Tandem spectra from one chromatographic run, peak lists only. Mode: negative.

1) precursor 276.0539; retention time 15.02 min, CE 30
strong (>30%): 130.0167 131.0123 144.0313 145.0283
medium (5-30%): 129.0198 231.0511 232.0472 233.0428 258.0446 276.0545
weak (<5%): 143.0358 192.9878 244.0292 257.0496 259.0382

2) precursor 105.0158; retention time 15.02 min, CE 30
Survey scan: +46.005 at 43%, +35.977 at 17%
strong (>30%): 72.3190 93.6316

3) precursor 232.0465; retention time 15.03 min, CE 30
strong (>30%): 232.0474
medium (5-30%): 87.0050
weak (<5%): 86.0085 99.9243 100.0248 101.0208 102.0036 102.9997 115.9193 116.9273 143.9510 187.0431 190.9915 200.0194 210.9992 214.0376 215.0331 218.9223

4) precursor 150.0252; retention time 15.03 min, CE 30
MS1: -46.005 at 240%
strong (>30%): 104.0195 105.0157 130.0166 131.0121
medium (5-30%): 95.9538
weak (<5%): 72.9496 127.9191

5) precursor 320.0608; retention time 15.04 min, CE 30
strong (>30%): 131.0123 174.0242 175.0194 188.0391 189.0358 288.0337 302.0496 303.0487
medium (5-30%): 70.9448 130.0152 173.0270 214.9942 244.0293 254.9864 276.0550 277.0495 287.0395 301.0570

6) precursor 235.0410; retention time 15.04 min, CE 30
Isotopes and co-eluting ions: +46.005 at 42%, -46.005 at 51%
strong (>30%): 102.9998 189.0360 217.0360 218.0306
medium (5-30%): 89.0042 102.0036 104.0196 105.0158 131.0123 150.9999 159.0084 173.0270 174.0241 188.0391 191.0165 194.9862 214.9942 216.0385

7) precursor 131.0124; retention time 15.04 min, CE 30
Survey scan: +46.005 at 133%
strong (>30%): 55.4876 60.1824 61.7849 62.8359 63.2470 70.5947 95.3054 97.7226 105.4746 131.0123

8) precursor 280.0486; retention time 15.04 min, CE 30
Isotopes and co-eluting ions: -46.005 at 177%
strong (>30%): 130.0154 131.0123 149.0236 218.0311 219.0275
medium (5-30%): 57.0075 117.1243 147.0066 148.0262 238.9923 240.9882 242.1241 258.9995 260.9956 262.0386

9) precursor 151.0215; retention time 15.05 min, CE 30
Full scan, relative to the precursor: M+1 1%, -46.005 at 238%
strong (>30%): 105.0159 131.0123
medium (5-30%): 104.0196 130.0167 151.0193

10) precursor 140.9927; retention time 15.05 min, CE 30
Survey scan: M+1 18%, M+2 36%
strong (>30%): 68.0794 120.7470

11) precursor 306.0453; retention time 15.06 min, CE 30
strong (>30%): 174.0242 175.0192 288.0336
medium (5-30%): 130.0163 131.0123 173.0266 244.0287 245.0230 262.0391 263.0338 266.9865 287.0391 289.0328
weak (<5%): 145.0284 218.0310 243.0308 261.0396 306.0481

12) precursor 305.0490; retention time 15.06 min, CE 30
strong (>30%): 173.0269 174.0222 175.0192 287.0397 288.0339
medium (5-30%): 130.0153 131.0126 145.0284 243.0308 244.0258 244.9830 261.0436 262.0385 264.9923 286.0422
weak (<5%): 144.0314 201.0132 220.9830

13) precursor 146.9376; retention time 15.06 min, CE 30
strong (>30%): 69.7843
medium (5-30%): 67.1847 76.5503 97.7162 125.6297

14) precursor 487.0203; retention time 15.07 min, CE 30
strong (>30%): 406.9863 426.9925 446.9887 466.9922

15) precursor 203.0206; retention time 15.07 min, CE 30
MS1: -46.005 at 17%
strong (>30%): 157.0152 158.0108
medium (5-30%): 129.0197 130.0166

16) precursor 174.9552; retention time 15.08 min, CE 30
strong (>30%): 146.9592
medium (5-30%): 118.9647 154.9913 160.9761 174.9555

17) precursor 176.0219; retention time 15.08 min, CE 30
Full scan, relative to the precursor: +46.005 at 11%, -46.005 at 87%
strong (>30%): 146.9608
medium (5-30%): 92.9945 113.0008 118.9647 130.0167 131.0137 147.9630 160.9758 176.0228
weak (<5%): 127.8573 154.9915 156.1306

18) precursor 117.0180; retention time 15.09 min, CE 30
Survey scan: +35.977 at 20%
strong (>30%): 73.0277

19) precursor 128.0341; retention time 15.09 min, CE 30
strong (>30%): 55.9448 69.0388 72.1060 118.0397 128.0344

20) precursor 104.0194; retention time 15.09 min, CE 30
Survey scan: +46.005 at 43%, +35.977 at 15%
strong (>30%): 50.6182 51.6827 53.3450 54.5418 59.8604 64.4205 71.0838 100.0258

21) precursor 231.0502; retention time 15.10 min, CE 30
strong (>30%): 231.0515
medium (5-30%): 86.0085 87.0050
weak (<5%): 70.9794 99.9243 101.0209 102.0036 115.9193 116.9273 130.0152 144.9225 170.9878 182.9879 187.8708 190.9915 200.0194 210.9818 218.9223

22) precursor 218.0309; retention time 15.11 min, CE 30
strong (>30%): 218.0310
medium (5-30%): 87.0052 172.0274 173.0225
weak (<5%): 86.0087 131.0123 144.0316 145.0286 171.0302 199.0250 200.0194 201.0159

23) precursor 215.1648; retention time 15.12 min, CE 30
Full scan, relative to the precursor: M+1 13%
strong (>30%): 59.0125
medium (5-30%): 194.9862 215.1650
weak (<5%): 85.0125 86.0085 125.0959 144.9920 166.9917 171.1024 198.0274

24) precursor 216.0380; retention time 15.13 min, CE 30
strong (>30%): 59.0125 216.0385
medium (5-30%): 86.0084 87.0052 171.0304 199.0222
weak (<5%): 60.0158 85.0125 111.0074 130.0166 131.0123 133.0105 143.0348 152.9959 183.7864 194.9862 197.0032 198.0274

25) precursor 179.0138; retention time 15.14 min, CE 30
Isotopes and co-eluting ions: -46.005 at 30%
strong (>30%): 132.0122 133.0075
medium (5-30%): 92.9947 102.0036 102.9997 130.9924 150.9524 158.9874 179.0109
weak (<5%): 72.9479 120.0989

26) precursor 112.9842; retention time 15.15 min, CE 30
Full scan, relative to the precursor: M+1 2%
strong (>30%): 68.9942
medium (5-30%): 112.9848
weak (<5%): 56.9374 71.9842

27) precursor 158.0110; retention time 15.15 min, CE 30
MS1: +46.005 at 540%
strong (>30%): 130.0166 131.0123
medium (5-30%): 102.9868 114.9874 129.0198 158.0109
weak (<5%): 70.9640 87.0051 113.0589 149.0237

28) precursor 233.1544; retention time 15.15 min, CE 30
strong (>30%): 233.1546
medium (5-30%): 87.0052 102.0037 102.9998 188.0396
weak (<5%): 88.0075 89.0033 101.0209 131.0123 145.0284 158.0108 187.0426 193.0077 201.0159 204.9881 212.9959 215.0331 216.0385

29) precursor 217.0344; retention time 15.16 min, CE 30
strong (>30%): 217.0359
medium (5-30%): 86.0085 87.0052 172.0272
weak (<5%): 59.0124 85.0125 130.0166 143.0348 144.0311 152.9959 171.0300 174.0221 197.0032 199.0239 200.0193

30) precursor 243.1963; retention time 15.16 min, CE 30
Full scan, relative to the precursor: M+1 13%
strong (>30%): 243.1962
medium (5-30%): 225.1501
weak (<5%): 77.0771 146.9609 174.9556 181.1586 182.9855 197.1895 199.1689 202.9929 223.0002 226.1540

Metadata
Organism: Homo sapiens
Instrument: Agilent 6545 QTOF
Genotype: KDM2B knockdown (shKDM2B)
Extract: 80% methanol
Material: breast cancer cells
Strain: MDA-MB-231
This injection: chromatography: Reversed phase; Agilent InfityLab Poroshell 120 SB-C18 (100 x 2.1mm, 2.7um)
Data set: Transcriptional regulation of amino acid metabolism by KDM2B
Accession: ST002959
